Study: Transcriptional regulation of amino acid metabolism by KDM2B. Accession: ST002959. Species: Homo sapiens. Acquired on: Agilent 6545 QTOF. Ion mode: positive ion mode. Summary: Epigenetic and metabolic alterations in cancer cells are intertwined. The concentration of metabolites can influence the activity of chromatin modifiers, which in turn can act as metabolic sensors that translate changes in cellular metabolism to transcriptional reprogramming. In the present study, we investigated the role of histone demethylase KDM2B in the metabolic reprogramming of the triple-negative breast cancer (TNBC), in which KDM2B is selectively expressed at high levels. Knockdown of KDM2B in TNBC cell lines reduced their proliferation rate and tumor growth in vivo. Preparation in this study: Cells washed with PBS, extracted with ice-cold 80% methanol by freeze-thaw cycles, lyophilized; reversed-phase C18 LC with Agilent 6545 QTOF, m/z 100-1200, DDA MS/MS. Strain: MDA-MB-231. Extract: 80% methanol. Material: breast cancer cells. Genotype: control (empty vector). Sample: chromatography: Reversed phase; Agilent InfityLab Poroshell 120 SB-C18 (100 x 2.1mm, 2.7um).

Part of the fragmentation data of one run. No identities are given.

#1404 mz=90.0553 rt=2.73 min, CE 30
60.0452|0.055 71.0693|0.172 72.0817|1.000 72.9379|0.175

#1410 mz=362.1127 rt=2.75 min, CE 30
86.0971|0.431 132.1018|0.142 158.0264|0.152 212.0358|0.180 226.1120|0.765 232.0268|1.000
250.0376|0.113 258.1024|0.191 289.1221|0.158 317.1153|0.438

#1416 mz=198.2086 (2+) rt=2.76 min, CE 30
58.0660|1.000 74.0972|0.285 100.0760|0.097 138.0670|0.250 140.1441|0.996 180.0759|0.198
198.2090|0.178 256.2752|0.762 257.2785|0.126 282.2894|0.115

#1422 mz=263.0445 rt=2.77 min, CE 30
55.9354|0.022 71.9299|0.026 72.9379|0.025 86.0970|1.000 89.9406|0.026 132.1019|0.985
158.0268|0.090 176.0362|0.053

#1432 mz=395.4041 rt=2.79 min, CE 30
57.0709|1.000 71.0863|0.887 85.1018|0.818 86.0970|0.946 93.0376|0.578 117.0738|0.884
130.0496|0.749 340.8187|0.903 350.8079|0.517 381.8200|0.830

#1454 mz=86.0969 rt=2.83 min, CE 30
57.0582|0.152 69.0706|1.000

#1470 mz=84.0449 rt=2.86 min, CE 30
55.0552|0.018 56.0503|0.210 71.9525|0.006 84.0455|1.000

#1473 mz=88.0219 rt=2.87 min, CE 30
56.0502|0.030 60.0452|0.024 68.0504|0.023 69.0707|0.052 70.0657|1.000 72.9988|0.079

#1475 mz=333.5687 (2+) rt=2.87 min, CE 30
86.0970|0.073 97.0292|0.104 125.0715|0.086 136.0625|1.000 137.0645|0.065 232.0841|0.089
302.0403|0.326 320.0543|0.264 338.0664|0.061 348.0695|0.093

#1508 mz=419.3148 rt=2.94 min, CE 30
57.0709|0.438 71.0863|1.000 72.0899|0.031 85.1018|0.589 149.0231|0.844 150.0273|0.039
167.0352|0.036

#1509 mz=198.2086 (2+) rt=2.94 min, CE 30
58.0660|1.000 69.0707|0.086 69.5562|0.133 74.0971|0.309 100.0760|0.108 140.1440|0.976
198.2089|0.205 256.2750|0.789 257.2785|0.112 282.2894|0.138

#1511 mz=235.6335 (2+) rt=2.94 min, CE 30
70.0658|1.000 71.6754|0.093 116.0711|0.156 129.1025|0.327 179.1062|0.092 190.1225|0.097
219.0488|0.072 235.6353|0.078 240.1348|0.238 373.2081|0.074

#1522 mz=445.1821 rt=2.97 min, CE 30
57.0709|0.030 137.0462|1.000 138.0499|0.038 152.0573|0.025 153.0598|0.022 160.0757|0.420
161.0793|0.041 177.1021|0.049

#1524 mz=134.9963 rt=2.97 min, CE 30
55.9354|0.192 84.9605|1.000 91.0552|0.429 103.9167|0.231 107.0490|0.870 116.9022|0.206

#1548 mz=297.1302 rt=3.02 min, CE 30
76.0226|0.144 130.0327|0.077 148.0429|1.000 149.0457|0.087 176.0385|0.691 177.0401|0.104
179.0494|0.057 233.0601|0.095 260.1359|0.038 278.1520|0.070

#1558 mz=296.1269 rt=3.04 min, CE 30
76.0222|0.093 133.1055|0.047 148.0427|0.913 176.0382|1.000 231.1409|0.139 233.0590|0.141
251.0683|0.046 259.1357|0.159 277.1472|0.185 278.1520|0.056

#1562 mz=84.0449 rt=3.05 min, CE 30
55.0552|0.023 56.0503|0.194 71.9525|0.005 84.0447|1.000

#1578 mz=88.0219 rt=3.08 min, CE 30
56.0502|0.032 68.0504|0.022 69.0708|0.039 70.0657|1.000 71.0135|0.042 72.9988|0.075

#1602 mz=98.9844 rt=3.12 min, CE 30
53.0394|0.008 55.0552|0.014 70.0662|0.018 71.0499|0.047 72.0452|0.011 81.0707|0.011
82.0297|0.010 83.0130|0.014 98.9845|1.000

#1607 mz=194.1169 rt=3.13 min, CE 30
58.9959|0.026 76.0224|0.606 84.0447|0.032 86.9905|0.020 105.0011|0.101 122.0277|1.000
130.0325|0.130 148.0427|0.588 149.0464|0.023 176.0383|0.091

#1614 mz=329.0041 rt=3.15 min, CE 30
70.0662|0.072 75.0265|0.039 91.0585|0.024 98.9845|1.000 174.9928|0.090 176.9904|0.035
185.0927|0.141 186.0975|0.023 196.0614|0.030 213.1235|0.037

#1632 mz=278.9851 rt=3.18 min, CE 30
71.9299|0.165 120.0813|0.373 130.9487|0.486 149.0238|0.864 172.0277|0.403 188.0002|0.489
190.0380|0.263 202.9694|0.232 220.9803|1.000 223.0762|0.195

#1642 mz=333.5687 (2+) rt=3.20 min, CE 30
97.0290|0.174 125.0715|0.081 136.0624|1.000 201.1229|0.157 216.0269|0.139 232.0840|0.130
302.0404|0.399 320.0546|0.291 338.0661|0.240 348.0683|0.146

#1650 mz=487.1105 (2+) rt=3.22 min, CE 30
136.0623|0.941 162.0221|0.316 179.0493|0.590 233.0596|0.219 302.0405|1.000 308.0893|0.322
320.0554|0.298 325.0597|0.172 348.0694|0.341 514.0559|0.458

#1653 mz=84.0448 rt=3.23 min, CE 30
55.0551|0.020 56.0503|0.208 71.9525|0.005 84.0447|1.000

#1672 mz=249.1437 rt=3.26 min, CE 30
59.0502|0.202 81.0700|0.214 84.9605|0.231 130.0496|1.000 136.0610|0.212 148.0616|0.568
161.0967|0.738 193.1239|0.240

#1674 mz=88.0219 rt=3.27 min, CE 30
56.0502|0.046 58.0659|0.025 60.0452|0.024 69.0706|0.057 70.0662|1.000 72.9987|0.074

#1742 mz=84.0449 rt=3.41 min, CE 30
55.0552|0.020 56.0503|0.199 56.9656|0.008 71.9525|0.009 84.0455|1.000

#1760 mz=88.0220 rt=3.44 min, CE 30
56.0503|0.038 68.0504|0.021 69.0707|0.043 70.0662|1.000 72.9988|0.083

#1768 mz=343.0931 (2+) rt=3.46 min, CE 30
70.0657|0.156 71.1136|0.134 76.0401|0.170 84.0454|1.000 116.0709|0.373 130.0508|0.805
176.0384|0.144 181.0983|0.237 209.0916|0.235 231.0447|0.189

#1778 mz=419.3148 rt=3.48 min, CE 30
57.0709|0.426 71.0863|1.000 72.0899|0.027 85.1017|0.475 127.1493|0.021 149.0231|0.789
150.0273|0.044 167.0331|0.036

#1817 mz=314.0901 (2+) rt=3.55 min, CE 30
57.0709|0.310 71.0863|0.357 71.3828|0.219 75.0271|0.199 84.0448|0.993 85.1018|0.204
90.0558|0.398 130.0496|1.000 231.0441|0.427 235.0190|0.205

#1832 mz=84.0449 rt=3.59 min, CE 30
55.0552|0.019 56.0503|0.214 56.9656|0.006 67.0552|0.005 71.9531|0.007 84.0455|1.000

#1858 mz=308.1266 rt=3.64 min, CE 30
76.0225|0.605 84.0447|0.205 130.0496|0.316 142.0324|0.834 162.0213|0.497 170.0269|1.000
179.0494|0.284 236.8787|0.461 245.0585|0.535 254.8882|0.239

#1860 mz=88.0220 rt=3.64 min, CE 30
56.0502|0.038 69.0707|0.076 70.0662|1.000 72.9987|0.066

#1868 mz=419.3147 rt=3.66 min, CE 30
57.0709|0.467 71.0863|1.000 72.0893|0.020 85.1017|0.549 136.0625|0.026 149.0231|0.771
150.0273|0.036 167.0352|0.029

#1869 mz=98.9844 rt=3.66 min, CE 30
53.0394|0.013 55.0552|0.022 58.0660|0.011 71.0501|0.055 72.0446|0.011 81.0707|0.018
83.0137|0.017 98.9845|1.000

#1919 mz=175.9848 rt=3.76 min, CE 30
76.0224|0.061 88.0222|1.000 114.9560|0.194 115.9644|0.107 116.9719|0.086 117.9801|0.175
130.0327|0.829 131.0361|0.060 132.9674|0.065 161.0086|0.046

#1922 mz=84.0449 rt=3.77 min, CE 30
55.0552|0.019 56.0503|0.187 56.9656|0.005 71.9525|0.007 84.0447|1.000

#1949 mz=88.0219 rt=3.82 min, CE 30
56.0503|0.038 60.0456|0.026 68.0504|0.031 69.0707|0.074 70.0662|1.000 72.9987|0.089

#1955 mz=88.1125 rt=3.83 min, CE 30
56.0502|0.036 68.0504|0.023 69.0707|0.026 70.0657|1.000 72.0455|0.044 72.9989|0.085

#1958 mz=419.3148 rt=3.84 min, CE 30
57.0709|0.456 71.0863|1.000 72.0899|0.024 85.1018|0.521 149.0232|0.779 150.0273|0.034
167.0331|0.028

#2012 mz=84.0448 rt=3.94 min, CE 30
55.0552|0.015 56.0503|0.198 56.9660|0.006 71.9525|0.005 84.0455|1.000

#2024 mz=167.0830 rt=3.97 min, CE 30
120.0812|1.000 121.0846|0.126 131.0496|0.038

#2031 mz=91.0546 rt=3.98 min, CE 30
53.0772|0.024 59.0309|0.044 65.0395|0.129 70.0662|0.027 71.1022|0.025 72.0819|0.268
73.0467|0.023 91.0552|1.000

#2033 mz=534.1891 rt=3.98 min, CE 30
120.0813|0.026 166.0872|0.025 204.0316|0.078 222.0432|0.525 240.0532|0.247 351.1010|0.073
369.1119|1.000 370.1169|0.099 387.1252|0.061

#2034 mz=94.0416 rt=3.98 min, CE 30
53.0395|0.337 62.9903|0.039 65.0395|0.037 66.0475|0.148 67.0552|0.129 91.0551|0.253
94.0423|1.000

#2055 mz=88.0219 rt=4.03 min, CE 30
56.0502|0.032 68.0504|0.026 69.0708|0.083 70.0657|1.000 72.9988|0.085

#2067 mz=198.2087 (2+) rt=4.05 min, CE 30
58.0660|0.859 69.7442|0.219 74.0972|0.479 100.0760|0.163 120.0813|0.143 140.1442|1.000
151.9648|0.086 256.2755|0.752 257.2785|0.109 282.2894|0.129

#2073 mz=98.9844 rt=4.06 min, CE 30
53.0394|0.010 55.0552|0.013 58.0295|0.009 69.0342|0.011 70.0657|0.017 71.0499|0.033
81.0707|0.018 83.0862|0.010 98.9845|1.000

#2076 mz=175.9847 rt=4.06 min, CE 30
88.0223|1.000 114.9560|0.173 115.9644|0.089 116.9719|0.072 117.9802|0.145 130.0327|0.841
131.0360|0.057 132.9673|0.067 161.0094|0.050 161.9693|0.054

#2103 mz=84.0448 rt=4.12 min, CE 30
55.0553|0.019 56.0503|0.198 67.0547|0.006 71.0727|0.009 84.0455|1.000

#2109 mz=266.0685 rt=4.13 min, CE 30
72.0817|0.320 74.0246|0.074 76.0222|0.123 122.0277|0.339 130.0494|0.130 148.0424|0.407
166.0525|1.000 176.0380|0.118 194.0484|0.238 201.1226|0.272

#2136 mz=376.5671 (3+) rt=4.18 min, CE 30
84.0812|0.363 86.0970|0.548 129.1023|1.000 143.1171|0.235 201.1226|0.110 358.7042|0.508
359.2067|0.110 619.3494|0.205 716.3995|0.541 717.4019|0.180

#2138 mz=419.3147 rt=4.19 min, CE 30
57.0710|0.421 71.0863|1.000 72.0899|0.032 85.1018|0.546 149.0231|0.783 150.0273|0.029
167.0352|0.028

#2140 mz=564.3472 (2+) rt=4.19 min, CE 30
84.0813|0.272 129.1023|0.962 228.1346|0.139 313.2253|0.178 327.2049|0.227 716.3999|1.000
717.4009|0.224 815.4712|0.219 886.5149|0.514 887.5049|0.183

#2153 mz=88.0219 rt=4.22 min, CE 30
56.0502|0.040 69.0707|0.073 70.0657|1.000 72.9988|0.069

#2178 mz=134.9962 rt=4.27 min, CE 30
53.0394|0.127 84.9604|1.000 90.0176|0.125 91.0552|0.179 95.0503|0.158 95.9451|0.107
104.9481|0.135 107.0492|0.409

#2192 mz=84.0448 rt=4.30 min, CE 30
53.0032|0.006 55.0553|0.022 56.0503|0.202 71.9525|0.007 84.0447|1.000

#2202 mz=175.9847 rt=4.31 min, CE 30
88.0222|1.000 114.9571|0.195 115.9644|0.116 116.9718|0.082 117.9801|0.153 130.0326|0.824
131.0368|0.048 132.9675|0.071 161.0086|0.051 161.9711|0.043

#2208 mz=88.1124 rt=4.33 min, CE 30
56.0502|0.031 68.0504|0.027 69.0707|0.025 70.0657|1.000 71.0692|0.024 72.0452|0.046
72.9988|0.081

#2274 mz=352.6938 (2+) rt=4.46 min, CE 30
74.0608|0.452 84.0813|0.320 86.0970|1.000 102.0553|0.217 134.0452|0.581 141.0660|0.264
159.0777|0.237 272.1781|0.277 357.2110|0.516 442.3059|0.471

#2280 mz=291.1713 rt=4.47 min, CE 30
129.0719|0.067 157.0665|0.097 186.0927|0.247 210.0932|0.143 227.1053|0.171 228.1052|1.000
229.1084|0.067 230.1016|0.067 245.1202|0.118 246.1133|0.973

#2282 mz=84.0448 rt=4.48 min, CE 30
55.0552|0.016 56.0503|0.191 57.0840|0.005 71.9525|0.006 84.0447|1.000

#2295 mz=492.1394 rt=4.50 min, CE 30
202.1079|1.000 220.1162|0.348 247.0495|0.469 274.0356|0.625 291.0374|0.381 292.0490|0.579
344.0631|0.276 362.0776|0.566 419.0714|0.242 492.1407|0.245

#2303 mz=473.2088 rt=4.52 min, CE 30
168.0467|0.068 186.0925|0.120 202.1082|0.064 209.0973|0.125 210.0930|1.000 211.0953|0.069
228.1051|0.299 254.0997|0.073 272.1102|0.059 308.1457|0.077

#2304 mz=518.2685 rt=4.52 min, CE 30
202.1083|0.058 209.0974|0.139 210.0930|1.000 211.0961|0.049 228.1050|0.334 246.1133|0.066
356.1719|0.069 437.1914|0.126 455.1991|0.185 473.2069|0.064

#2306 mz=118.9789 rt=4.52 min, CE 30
56.9431|0.177 58.0660|0.120 72.0817|0.483 72.9379|0.083 74.0608|0.126 88.0230|0.084
91.0551|1.000 100.1121|0.072 103.0541|0.116 104.9634|0.142

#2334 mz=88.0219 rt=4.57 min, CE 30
56.0504|0.042 68.0504|0.024 69.0706|0.079 70.0657|1.000 72.9988|0.080

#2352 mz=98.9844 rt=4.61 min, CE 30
55.0552|0.017 57.0345|0.007 58.0295|0.011 69.0342|0.008 70.0657|0.018 71.0499|0.028
81.0707|0.013 83.0862|0.008 98.9845|1.000

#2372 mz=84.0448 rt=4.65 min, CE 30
55.0552|0.021 56.0503|0.195 71.9525|0.009 84.0447|1.000

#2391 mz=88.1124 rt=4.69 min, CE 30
56.0502|0.050 68.0504|0.028 69.0707|0.043 70.0657|1.000 72.0452|0.037 72.9988|0.095

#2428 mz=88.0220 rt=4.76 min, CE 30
56.0502|0.030 68.0505|0.037 69.0706|0.064 70.0657|1.000 72.9989|0.081

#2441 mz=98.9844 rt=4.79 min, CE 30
55.0552|0.010 58.0295|0.013 69.0342|0.008 70.0662|0.012 71.0499|0.029 81.0707|0.009
82.0297|0.009 83.0862|0.014 98.9845|1.000

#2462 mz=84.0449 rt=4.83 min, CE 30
55.0552|0.017 56.0503|0.194 56.9656|0.006 71.9525|0.009 84.0455|1.000

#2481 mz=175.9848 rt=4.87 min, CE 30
88.0222|1.000 114.9571|0.165 115.9644|0.084 116.9718|0.079 117.9800|0.157 130.0326|0.874
131.0357|0.056 132.9671|0.068 161.0093|0.059 161.9688|0.051

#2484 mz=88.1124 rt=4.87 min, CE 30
56.0503|0.042 68.0504|0.026 69.0707|0.031 70.0662|1.000 71.0692|0.024 72.0452|0.031
72.9988|0.101

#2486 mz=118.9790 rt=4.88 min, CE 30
55.9354|0.137 56.9431|0.177 58.0660|0.082 72.0817|0.325 72.9379|0.169 74.0608|0.108
90.9482|0.100 91.0552|1.000 102.9480|0.073 104.9634|0.228

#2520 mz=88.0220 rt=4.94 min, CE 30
56.0502|0.044 69.0706|0.067 70.0657|1.000 72.9989|0.069

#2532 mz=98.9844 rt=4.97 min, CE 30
53.0394|0.007 55.0552|0.011 57.0345|0.008 58.0660|0.008 70.0662|0.007 71.0499|0.026
81.0707|0.015 82.0297|0.010 83.0855|0.012 98.9845|1.000

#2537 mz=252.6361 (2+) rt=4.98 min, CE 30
57.0710|0.852 71.0863|0.761 84.0813|0.410 86.0971|0.985 88.0396|0.760 98.9848|1.000
129.1025|0.603 197.1175|0.449 213.6201|0.421 320.1251|0.346

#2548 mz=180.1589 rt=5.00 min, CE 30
84.9606|0.989 87.9455|0.292 103.9398|0.595 106.9925|0.234 118.9499|0.247 121.0075|0.476
139.0182|0.437 147.9661|1.000 149.0026|0.226 165.9756|0.268

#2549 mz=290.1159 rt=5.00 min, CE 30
70.9693|0.426 88.0763|0.355 107.0502|0.183 119.0853|0.277 120.0887|0.366 142.0321|0.935
156.0965|0.175 170.0271|1.000 227.0469|0.185 245.0584|0.655

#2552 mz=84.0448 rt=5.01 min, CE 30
55.0552|0.017 56.0503|0.199 56.9656|0.008 67.0552|0.005 71.9525|0.009 84.0447|1.000

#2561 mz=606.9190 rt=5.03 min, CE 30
97.0292|0.042 136.0623|1.000 164.0557|0.147 312.0509|0.058 330.8444|0.048 407.8460|0.051
408.9262|0.045 446.8849|0.058 464.8925|0.092 560.9045|0.047

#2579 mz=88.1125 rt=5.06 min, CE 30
56.0503|0.039 68.0504|0.025 70.0662|1.000 71.0692|0.022 72.0451|0.037 72.9988|0.093

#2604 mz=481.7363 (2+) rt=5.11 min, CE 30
84.0447|0.464 102.0551|0.831 130.0496|0.632 148.0598|0.829 241.0832|0.338 259.0925|0.331
571.3415|0.369 686.3716|1.000 687.3743|0.392 815.4081|0.295

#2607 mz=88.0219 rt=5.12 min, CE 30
56.0504|0.038 68.0504|0.021 69.0707|0.063 70.0657|1.000 72.9988|0.077

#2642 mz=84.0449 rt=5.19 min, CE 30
55.0552|0.027 56.0503|0.186 67.0552|0.007 71.9525|0.011 84.0447|1.000

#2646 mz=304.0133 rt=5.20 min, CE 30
130.0650|1.000 131.0728|0.238 132.0804|0.094 159.0909|0.074 217.9888|0.072 218.9961|0.073
244.0073|0.073 260.0018|0.075 277.0290|0.268 287.9974|0.083

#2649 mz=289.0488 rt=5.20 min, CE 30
56.9656|0.031 107.0491|0.052 119.0852|0.242 131.0725|0.031 135.0801|0.080 215.0487|0.032
243.0436|0.169 261.0534|1.000 262.0606|0.049 279.0651|0.298

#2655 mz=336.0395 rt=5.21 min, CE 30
70.9025|0.168 130.0649|1.000 200.0047|0.057 217.9919|0.062 234.9951|0.071 237.0067|0.060
247.0866|0.057 258.0081|0.149 264.0189|0.139 276.2523|0.056

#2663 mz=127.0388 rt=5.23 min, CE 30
55.0552|0.048 81.0707|0.069 82.0657|0.089 84.0813|0.048 85.0512|0.044 99.0444|0.042
109.0291|0.142 127.0393|1.000

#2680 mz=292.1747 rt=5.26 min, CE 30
84.9947|0.515 86.0970|0.542 111.0444|0.418 149.0233|0.553 213.0881|1.000 267.8190|0.468

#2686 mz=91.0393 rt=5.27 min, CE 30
54.0664|0.070 59.0309|0.088 68.9793|0.062 72.0818|1.000 81.0700|0.073

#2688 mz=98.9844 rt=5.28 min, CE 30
55.0552|0.010 58.0295|0.009 69.0342|0.007 70.0657|0.011 71.0499|0.030 81.0707|0.013
98.9845|1.000

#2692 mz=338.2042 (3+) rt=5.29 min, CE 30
86.0970|0.419 112.0872|0.131 175.1200|0.532 226.6710|0.127 338.2070|1.000 387.1964|0.358
409.2649|0.248 419.7479|0.165 428.7564|0.168 474.2337|0.156

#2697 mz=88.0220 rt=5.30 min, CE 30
56.0506|0.036 68.0504|0.027 69.0707|0.056 70.0662|1.000 72.9988|0.067

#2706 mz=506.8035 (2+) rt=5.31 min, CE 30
88.0763|0.258 136.0625|1.000 175.1182|0.872 476.7808|0.253 485.7931|0.359 489.2849|0.229
489.7780|0.197 497.8031|0.867 498.2992|0.858 498.7932|0.263

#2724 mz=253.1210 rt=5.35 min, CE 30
56.0503|0.048 57.0710|0.070 71.0863|0.040 98.0608|0.067 98.9846|0.105 144.0654|1.000
166.0522|0.116 190.0526|0.086 197.1175|0.058 208.0630|0.237

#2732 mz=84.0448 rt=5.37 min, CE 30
55.0552|0.021 56.0503|0.211 56.9656|0.007 71.9525|0.009 84.0455|1.000

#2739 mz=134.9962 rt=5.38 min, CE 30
53.0394|0.064 55.9354|0.108 84.9605|1.000 91.0544|0.129 95.0503|0.149 102.9708|0.072
107.0501|0.341 122.1007|0.065

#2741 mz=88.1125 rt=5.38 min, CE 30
56.0506|0.029 69.0708|0.037 70.0657|1.000 72.0453|0.037 72.9988|0.080

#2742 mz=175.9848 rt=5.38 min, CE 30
88.0222|1.000 114.9571|0.216 115.9643|0.124 116.9718|0.091 117.9800|0.170 130.0326|0.896
131.0362|0.048 132.9670|0.071 161.0086|0.066 161.9690|0.054

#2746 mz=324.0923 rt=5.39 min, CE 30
61.0117|0.270 75.0272|0.029 103.0214|0.069 113.0410|0.039 136.0611|0.068 188.0414|0.143
189.0381|1.000 190.0409|0.036 238.0762|0.034 324.0951|0.087

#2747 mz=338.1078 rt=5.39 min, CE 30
61.0116|0.398 75.0270|0.083 103.0212|0.094 127.0567|0.152 136.0621|0.108 155.0511|0.046
175.0584|0.061 202.0585|0.136 203.0539|1.000 204.0572|0.044

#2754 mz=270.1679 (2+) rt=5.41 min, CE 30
69.0707|0.322 70.0656|1.000 83.0862|0.206 97.1017|0.236 103.0392|0.264 127.0868|0.546
241.6594|0.252 253.1679|0.236 288.2016|0.226 385.2554|0.576

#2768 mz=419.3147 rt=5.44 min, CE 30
57.0709|0.402 71.0863|1.000 72.0893|0.030 85.1018|0.544 149.0232|0.759 150.0273|0.036
167.0352|0.039

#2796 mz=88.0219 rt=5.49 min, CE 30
56.0503|0.042 69.0707|0.071 70.0657|1.000 72.9988|0.088

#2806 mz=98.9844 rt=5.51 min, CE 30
55.0552|0.010 58.0295|0.016 70.0657|0.013 71.0499|0.026 81.0707|0.011 83.0862|0.012
98.9845|1.000

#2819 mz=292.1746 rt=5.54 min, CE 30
58.0660|0.570 96.0441|0.445 131.1039|0.491 149.0233|1.000 156.8018|0.491 171.1176|0.449
182.0824|0.510 234.8824|0.867

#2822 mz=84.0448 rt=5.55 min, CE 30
55.0551|0.022 56.0503|0.204 56.9660|0.006 71.9525|0.009 84.0447|1.000

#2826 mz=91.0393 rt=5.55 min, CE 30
55.9354|0.060 59.0309|0.174 72.0817|1.000 77.0410|0.055 89.1227|0.053

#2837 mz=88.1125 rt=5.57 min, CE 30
56.0503|0.042 68.0504|0.032 69.0707|0.024 70.0657|1.000 72.0453|0.048 72.9988|0.092

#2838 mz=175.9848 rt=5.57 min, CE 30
88.0222|1.000 114.9561|0.191 115.9643|0.119 116.9719|0.082 117.9802|0.174 130.0327|0.884
131.0365|0.055 132.9673|0.067 161.0089|0.072 161.9694|0.050

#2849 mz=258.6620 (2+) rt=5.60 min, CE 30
120.0811|1.000 166.0869|0.160 227.1476|0.087 235.6590|0.249 240.1698|0.124 258.6619|0.253
306.2156|0.160 334.2145|0.085 351.2376|0.208 369.2526|0.390

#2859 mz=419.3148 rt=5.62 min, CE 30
57.0710|0.425 71.0864|1.000 85.1019|0.506 86.1054|0.021 149.0233|0.810 150.0273|0.035
167.0331|0.040

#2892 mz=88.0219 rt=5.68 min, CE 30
56.0502|0.033 69.0708|0.065 70.0657|1.000 72.9987|0.091
